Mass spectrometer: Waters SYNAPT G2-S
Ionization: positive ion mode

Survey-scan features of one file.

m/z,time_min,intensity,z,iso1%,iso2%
740.674,10.51,5.2e2,-,-,-
810.608,10.51,4.7e2,-,-,-
813.636,10.51,4.7e2,-,-,-
830.674,10.51,4.5e2,-,-,-
706.506,10.51,4.3e2,-,-,-
828.652,10.51,4.3e2,-,-,-
862.786,10.51,4.2e2,-,-,-
900.802,10.51,4.2e2,-,-,-
916.699,10.51,4.1e2,-,-,-
689.530,10.51,4.0e2,-,-,-
787.682,10.51,3.8e2,-,-,-
770.573,10.51,3.6e2,-,-,-
817.637,10.53,1.9e3,-,-,-
719.523,10.53,9.3e2,-,-,-
808.737,10.53,6.2e2,-,-,-
703.548,10.53,5.8e2,-,-,-
775.619,10.53,5.4e2,-,-,-
817.677,10.53,4.4e2,-,-,-
291.143,10.53,4.0e2,-,-,-
777.543,10.53,4.0e2,-,-,-
668.616,10.53,3.6e2,-,-,-
801.628,10.53,3.5e2,-,-,-
772.614,10.55,6.0e3,1,43,-
385.274,10.55,7.9e2,-,-,-
935.606,10.55,5.4e2,1,48,-
804.654,10.55,5.1e2,-,-,-
889.496,10.55,4.8e2,-,-,-
877.657,10.55,3.9e2,-,-,-
728.588,10.57,5.6e3,-,-,-
860.609,10.57,1.8e3,-,-,-
882.591,10.57,9.8e2,-,-,-
884.542,10.57,9.1e2,1,60,-
691.488,10.57,7.0e2,-,-,-
841.672,10.57,6.3e2,-,-,-
745.535,10.57,4.3e2,-,-,-
733.514,10.57,4.3e2,-,-,-
905.472,10.57,3.8e2,-,-,-
761.605,10.57,3.8e2,-,-,-
870.651,10.58,7.1e3,1,47,12
891.579,10.58,9.5e2,1,49,-
